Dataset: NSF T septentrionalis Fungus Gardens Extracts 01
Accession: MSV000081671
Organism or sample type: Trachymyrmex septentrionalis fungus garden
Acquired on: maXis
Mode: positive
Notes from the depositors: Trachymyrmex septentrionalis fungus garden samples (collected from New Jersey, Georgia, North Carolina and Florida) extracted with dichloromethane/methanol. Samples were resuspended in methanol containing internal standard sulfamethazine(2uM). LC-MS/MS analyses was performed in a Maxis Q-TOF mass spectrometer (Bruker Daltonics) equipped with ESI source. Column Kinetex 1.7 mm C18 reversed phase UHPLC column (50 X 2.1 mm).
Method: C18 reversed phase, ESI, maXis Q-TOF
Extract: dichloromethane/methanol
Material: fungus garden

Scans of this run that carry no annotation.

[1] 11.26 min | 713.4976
MODERATE [8-33%] at m/z 710.7432, 657.5463, 656.5332, 560.2775, 550.4883, 390.2603, 373.2834, 215.0390, 195.0053.
MAJOR [33-100%] at m/z 655.5358.

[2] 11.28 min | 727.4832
MODERATE [8-33%] at m/z 725.5366, 723.5512, 657.5435, 656.5427, 360.2060, 253.1767, 247.0974, 186.1353.
MAJOR [33-100%] at m/z 727.4789, 235.0950.

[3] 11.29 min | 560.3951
MODERATE [8-33%] at m/z 537.9697, 504.3038, 393.3393, 324.1076, 257.2155, 221.2209.
MAJOR [33-100%] at m/z 560.3893, 266.2869, 187.1497, 167.9924.

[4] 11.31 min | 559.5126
MINOR [0-8%] at m/z 409.4016, 379.1158, 196.1335.
MODERATE [8-33%] at m/z 556.2766, 411.1685, 354.0988, 295.0449, 248.0716, 168.9961.
MAJOR [33-100%] at m/z 559.5143.

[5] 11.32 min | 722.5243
MODERATE [8-33%] at m/z 707.5104, 656.3676, 605.4249.
MAJOR [33-100%] at m/z 706.5105, 705.4989, 685.4469, 607.3864, 579.3654, 551.3323, 495.2645.

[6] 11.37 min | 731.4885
MODERATE [8-33%] at m/z 722.3911, 720.3798, 691.9177, 688.4382, 663.4429, 648.4312, 647.4221, 607.3909.
MAJOR [33-100%] at m/z 687.4395, 686.4304.

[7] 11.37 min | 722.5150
MODERATE [8-33%] at m/z 663.4507, 609.3940, 608.3925, 553.3362, 496.2684.
MAJOR [33-100%] at m/z 685.4350, 607.3901, 552.3307, 551.3267, 495.2645.

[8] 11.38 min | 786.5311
MODERATE [8-33%] at m/z 664.4521, 609.4003, 608.3875, 553.3395, 253.2016.
MAJOR [33-100%] at m/z 663.4514, 607.3928, 552.3220, 551.3243, 495.2686.

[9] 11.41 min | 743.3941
MINOR [0-8%] at m/z 607.3931, 360.0279, 357.1346, 242.1240, 201.1146, 189.1725.
MODERATE [8-33%] at m/z 741.4982, 687.4391.
MAJOR [33-100%] at m/z 686.4361, 685.4310.

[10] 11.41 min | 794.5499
MODERATE [8-33%] at m/z 757.3450, 664.4448, 609.4060, 608.3878, 552.3334, 496.2646.
MAJOR [33-100%] at m/z 663.4435, 607.3878, 551.3231, 495.2590.

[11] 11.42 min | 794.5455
MODERATE [8-33%] at m/z 699.7807, 665.4592, 664.4675, 608.3910, 495.2619, 344.9742.
MAJOR [33-100%] at m/z 663.4487, 607.3914, 552.3339, 551.3301.

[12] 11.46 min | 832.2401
MODERATE [8-33%] at m/z 429.0890, 417.0381, 415.0355, 359.0276, 356.0692, 300.0612, 281.0520, 239.0948.
MAJOR [33-100%] at m/z 355.0708, 299.0641.

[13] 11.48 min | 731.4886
MODERATE [8-33%] at m/z 729.5662, 728.5560, 728.1438, 695.5267, 687.4324, 616.4933, 454.3044, 374.2744, 201.0686.
MAJOR [33-100%] at m/z 728.4880.

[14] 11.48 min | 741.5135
MODERATE [8-33%] at m/z 705.4626, 660.4399, 220.0970, 178.1637, 174.1362.
MAJOR [33-100%] at m/z 686.4374, 685.4413, 551.5063, 281.1310, 195.0089.

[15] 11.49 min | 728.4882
MODERATE [8-33%] at m/z 726.5519, 725.5259, 695.5308, 687.4387, 423.0472, 235.0986, 217.1024.
MAJOR [33-100%] at m/z 728.4864, 686.4318, 685.4340.

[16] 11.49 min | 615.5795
MODERATE [8-33%] at m/z 587.4978, 560.5520, 560.5074, 548.2889, 526.2556, 349.1468, 325.2128, 286.0099, 281.1828.
MAJOR [33-100%] at m/z 615.5727.

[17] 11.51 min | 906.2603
MODERATE [8-33%] at m/z 430.0860, 415.0448, 360.0284, 356.0682, 341.0167.
MAJOR [33-100%] at m/z 429.0849, 359.0288, 355.0697, 299.0596, 239.0939.

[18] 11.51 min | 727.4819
MINOR [0-8%] at m/z 707.5120, 615.4489, 470.2239, 413.2673, 262.1393.
MODERATE [8-33%] at m/z 725.5312, 695.5386, 686.4420, 685.4470.
MAJOR [33-100%] at m/z 727.4808.

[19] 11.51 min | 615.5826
MODERATE [8-33%] at m/z 613.4915, 612.4066, 596.5860, 559.5141, 489.2925, 358.3193, 325.2230, 301.2166, 201.0373.
MAJOR [33-100%] at m/z 615.5750.

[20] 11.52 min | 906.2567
MAJOR [33-100%] at m/z 430.0900, 429.0896, 415.0370, 359.0269, 356.0710, 355.0720, 341.0201, 299.0623, 239.0934, 225.0417.

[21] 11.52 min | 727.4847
MODERATE [8-33%] at m/z 725.5464, 708.4190, 695.5385, 686.4352, 685.4378, 551.3187, 454.2513, 413.2874, 378.3291.
MAJOR [33-100%] at m/z 727.4868.

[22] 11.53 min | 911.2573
MODERATE [8-33%] at m/z 430.0811, 416.0393, 401.9767, 221.0811.
MAJOR [33-100%] at m/z 429.0887, 359.0304, 357.0627, 356.0692, 355.0706, 295.1090.

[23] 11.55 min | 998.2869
MODERATE [8-33%] at m/z 445.1232, 430.0854, 357.0714, 299.0604, 281.0517.
MAJOR [33-100%] at m/z 429.0868, 371.1027, 359.0298, 356.0681, 355.0691.

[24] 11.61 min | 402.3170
MINOR [0-8%] at m/z 400.2780, 355.1494, 345.1815, 325.0521, 276.1364.
MODERATE [8-33%] at m/z 400.3167.
MAJOR [33-100%] at m/z 402.3197.

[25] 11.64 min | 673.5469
MODERATE [8-33%] at m/z 669.9349, 655.5472, 615.5905, 615.4940, 559.4686, 439.3014, 409.2407, 356.1254.
MAJOR [33-100%] at m/z 673.5524, 671.4273.

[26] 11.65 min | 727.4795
MODERATE [8-33%] at m/z 725.5400, 706.4968, 688.4307, 685.4213, 615.2578, 406.8104, 351.1912, 235.0882, 177.1628.
MAJOR [33-100%] at m/z 727.4718.

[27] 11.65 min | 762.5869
MODERATE [8-33%] at m/z 761.0603, 725.5422, 703.6177, 651.4592, 603.5272, 430.0872, 413.2718, 197.0840.
MAJOR [33-100%] at m/z 762.5845, 650.4627.

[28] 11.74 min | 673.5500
MODERATE [8-33%] at m/z 671.5358, 671.4016, 670.5793, 656.5461, 619.5178, 605.4412, 554.4074, 393.3046, 373.2802.
MAJOR [33-100%] at m/z 673.5464.

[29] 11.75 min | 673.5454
MODERATE [8-33%] at m/z 671.5497, 671.5097, 671.4276, 670.6367, 618.3852, 559.4979, 391.2947, 215.0490.
MAJOR [33-100%] at m/z 673.5529, 670.5628.

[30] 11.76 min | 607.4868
MINOR [0-8%] at m/z 259.2023.
MODERATE [8-33%] at m/z 605.5055, 605.4432, 605.3668, 517.4360, 272.1180, 271.2334, 271.1194, 216.0503.
MAJOR [33-100%] at m/z 215.0469.

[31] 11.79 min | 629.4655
MODERATE [8-33%] at m/z 627.3897, 582.8686, 582.4470, 466.2384, 349.1513, 293.0960, 188.1083.
MAJOR [33-100%] at m/z 629.4642, 627.5697, 489.3041.

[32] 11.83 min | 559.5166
MINOR [0-8%] at m/z 465.3811, 385.1432, 358.2431.
MODERATE [8-33%] at m/z 556.4852, 491.2974, 337.1603, 334.2203, 308.3139, 269.9781.
MAJOR [33-100%] at m/z 559.5223.

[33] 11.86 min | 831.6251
MODERATE [8-33%] at m/z 830.0051, 828.1024, 773.6413, 759.5684, 589.4948, 577.3118, 450.2427, 231.0831.
MAJOR [33-100%] at m/z 831.6317, 285.0993.

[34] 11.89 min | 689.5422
MODERATE [8-33%] at m/z 687.1377, 675.4431, 576.4740, 575.4741, 467.8071, 401.9904, 360.0210, 359.0303.
MAJOR [33-100%] at m/z 689.5390, 686.4402.

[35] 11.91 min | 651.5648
MODERATE [8-33%] at m/z 387.3226, 353.2863, 337.2807, 327.3007, 202.1234.
MAJOR [33-100%] at m/z 651.5681, 370.3157, 369.3096, 352.2821, 351.3013.

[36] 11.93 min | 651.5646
MODERATE [8-33%] at m/z 651.5722, 371.2971, 353.2857, 333.2877, 237.2203.
MAJOR [33-100%] at m/z 397.3369, 370.3158, 369.3098, 352.2889, 351.2975.

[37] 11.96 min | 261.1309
MINOR [0-8%] at m/z 259.1663, 218.1536.
MODERATE [8-33%] at m/z 214.2168, 200.1202, 184.0942, 170.0812.
MAJOR [33-100%] at m/z 261.1336.

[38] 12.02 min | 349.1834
MODERATE [8-33%] at m/z 305.1532, 293.0048, 232.9924, 228.1034.
MAJOR [33-100%] at m/z 349.1786.

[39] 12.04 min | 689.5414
MODERATE [8-33%] at m/z 687.5525, 687.4452, 687.4198, 576.4619, 575.4526, 435.1802, 229.0214, 208.8922.
MAJOR [33-100%] at m/z 689.5369, 686.4462.

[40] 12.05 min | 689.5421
MODERATE [8-33%] at m/z 687.1423, 686.6144, 685.4354, 392.2932, 391.3090, 391.2874.
MAJOR [33-100%] at m/z 689.5391, 687.4393, 686.4375, 575.4636.

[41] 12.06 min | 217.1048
MINOR [0-8%] at m/z 201.1108, 200.0917, 192.0732.
MODERATE [8-33%] at m/z 200.1136, 175.1266.
MAJOR [33-100%] at m/z 217.1057.

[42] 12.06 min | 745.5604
MODERATE [8-33%] at m/z 743.5172, 743.4729, 633.4398, 605.5449, 604.5413, 265.2591, 195.0059.
MAJOR [33-100%] at m/z 745.5566, 743.5831, 603.5290.

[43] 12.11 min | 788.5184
MODERATE [8-33%] at m/z 786.0043, 785.5044, 725.5305, 683.3678, 672.5192, 510.6672, 506.2609, 441.2353, 329.2421.
MAJOR [33-100%] at m/z 788.5166.

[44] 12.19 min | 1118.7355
MINOR [0-8%] at m/z 1034.3324, 868.6760, 694.6665, 655.8153, 649.4131, 551.4991, 265.2495.
MODERATE [8-33%] at m/z 698.6494.
MAJOR [33-100%] at m/z 697.6502, 696.6497.

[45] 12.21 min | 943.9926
MODERATE [8-33%] at m/z 835.3999, 796.0089, 759.0149, 664.6193, 572.7104, 405.1013, 299.2708.
MAJOR [33-100%] at m/z 943.9838, 683.6331, 682.6360.

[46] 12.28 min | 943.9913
MINOR [0-8%] at m/z 832.4602.
MODERATE [8-33%] at m/z 938.1411, 856.1730, 798.8057, 682.6316, 643.8616, 310.9238, 276.9513, 268.9647.
MAJOR [33-100%] at m/z 943.9901.

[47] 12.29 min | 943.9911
MINOR [0-8%] at m/z 773.1647, 492.8273, 483.1883.
MODERATE [8-33%] at m/z 716.8889, 682.6365, 678.5460, 457.1359, 302.8158, 250.9392.
MAJOR [33-100%] at m/z 943.9957.

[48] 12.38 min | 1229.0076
MODERATE [8-33%] at m/z 1025.0515, 999.9216, 887.5145, 688.7899, 475.8766, 366.9342, 360.8447, 290.9220, 259.9321.
MAJOR [33-100%] at m/z 1229.0161.

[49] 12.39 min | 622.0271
MODERATE [8-33%] at m/z 618.6791, 558.0178, 489.6791, 473.3481, 464.7501, 460.2294, 455.9860, 423.2409, 331.9474.
MAJOR [33-100%] at m/z 622.0261.

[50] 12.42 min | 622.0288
MODERATE [8-33%] at m/z 601.0682, 588.5572, 514.7462, 453.8792, 410.3089, 316.0199, 238.8745, 226.9000.
MAJOR [33-100%] at m/z 622.0270, 540.0089.

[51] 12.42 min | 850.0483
MODERATE [8-33%] at m/z 809.9990, 809.0151, 720.8106, 704.3224, 673.7570, 636.8033, 622.9012, 266.9156, 225.9063.
MAJOR [33-100%] at m/z 808.0043.

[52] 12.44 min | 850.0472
MODERATE [8-33%] at m/z 809.0067, 730.8123, 664.7225, 661.8895, 658.8102, 653.1442, 625.9214, 603.7874, 601.7416.
MAJOR [33-100%] at m/z 808.0024.

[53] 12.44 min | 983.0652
MODERATE [8-33%] at m/z 924.0336, 923.0471, 922.9893, 859.1722, 822.3079, 771.2859, 625.7106, 534.3704, 348.9051.
MAJOR [33-100%] at m/z 922.0009.

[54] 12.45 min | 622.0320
MODERATE [8-33%] at m/z 558.1428, 558.0222, 540.0092, 524.0225, 491.5848, 482.2678, 477.9878, 385.8256, 262.9646.
MAJOR [33-100%] at m/z 622.0298.

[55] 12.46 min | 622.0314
MODERATE [8-33%] at m/z 526.2120, 488.4328, 478.8022, 424.7947, 413.9553, 319.0362, 298.8904, 242.9482, 242.9263.
MAJOR [33-100%] at m/z 622.0270.

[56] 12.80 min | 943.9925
MINOR [0-8%] at m/z 728.6131.
MODERATE [8-33%] at m/z 730.8318, 725.8597, 704.8515, 623.7304, 620.7556, 570.8281, 407.9105, 404.1508.
MAJOR [33-100%] at m/z 943.9946.

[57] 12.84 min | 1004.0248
MODERATE [8-33%] at m/z 946.9640, 944.9727, 943.8541, 846.8560, 752.0383, 732.6395, 634.6779, 419.8544, 342.9792.
MAJOR [33-100%] at m/z 943.9951.

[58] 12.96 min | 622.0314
MODERATE [8-33%] at m/z 540.8384, 478.0011, 476.1643, 429.4473, 393.9632, 384.9146, 351.9760, 344.9620, 257.2220.
MAJOR [33-100%] at m/z 622.0289.

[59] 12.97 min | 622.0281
MODERATE [8-33%] at m/z 540.0038, 520.9528, 455.9877, 373.9566, 372.8159, 370.8601, 361.1228, 308.9292, 303.9137.
MAJOR [33-100%] at m/z 622.0292.

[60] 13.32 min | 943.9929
MINOR [0-8%] at m/z 681.5233, 616.8731, 571.8607, 494.7993.
MODERATE [8-33%] at m/z 821.8399, 795.7526, 763.8502, 708.7422, 605.5770.
MAJOR [33-100%] at m/z 943.9897.

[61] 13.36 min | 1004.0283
MODERATE [8-33%] at m/z 945.0007, 922.0018, 832.7974, 812.7897, 774.7525, 758.1761, 646.7358, 589.7869, 209.0774.
MAJOR [33-100%] at m/z 943.9971.

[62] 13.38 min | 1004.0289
MODERATE [8-33%] at m/z 945.9725, 811.7038, 789.6584, 770.7113, 770.4880, 715.4272, 669.7992, 606.7570, 251.1006.
MAJOR [33-100%] at m/z 943.9859.

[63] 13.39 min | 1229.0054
MODERATE [8-33%] at m/z 1101.2668, 983.6691, 967.1016, 952.8915, 950.4950, 945.0261, 751.4287, 327.2276, 191.0740.
MAJOR [33-100%] at m/z 1229.0138.

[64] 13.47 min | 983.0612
MODERATE [8-33%] at m/z 686.2105, 635.4038, 632.8624, 616.9100, 572.8124, 500.9690, 447.3326, 299.0896.
MAJOR [33-100%] at m/z 923.0201, 922.0012.

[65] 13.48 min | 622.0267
MINOR [0-8%] at m/z 541.0181, 373.9791, 338.0994, 302.9406, 285.9567, 195.9524, 186.9586.
MODERATE [8-33%] at m/z 438.3781, 410.9952.
MAJOR [33-100%] at m/z 622.0289.

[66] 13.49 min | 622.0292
MINOR [0-8%] at m/z 316.8560.
MODERATE [8-33%] at m/z 561.1630, 558.0200, 540.0056, 508.7465, 426.0131, 410.0311, 366.8694, 288.0217.
MAJOR [33-100%] at m/z 622.0267.

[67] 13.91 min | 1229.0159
MINOR [0-8%] at m/z 1062.3149, 660.8391, 185.0399.
MODERATE [8-33%] at m/z 972.5624, 944.5413, 938.6785, 307.0922, 305.2315, 206.8213.
MAJOR [33-100%] at m/z 1229.0165.

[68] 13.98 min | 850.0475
MODERATE [8-33%] at m/z 820.6848, 808.9846, 774.0789, 598.8704, 570.0516, 540.7711, 495.7760, 415.2708, 332.0534.
MAJOR [33-100%] at m/z 808.0085.

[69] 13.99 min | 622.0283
MODERATE [8-33%] at m/z 548.1813, 540.0049, 477.9892, 465.9574, 444.8578, 413.9734, 375.9550, 366.9707, 350.8091.
MAJOR [33-100%] at m/z 622.0221.

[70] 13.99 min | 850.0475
MODERATE [8-33%] at m/z 816.8215, 810.0041, 809.0107, 685.8647, 613.6767, 563.6724, 560.7564, 493.9667, 462.8273.
MAJOR [33-100%] at m/z 807.9998.
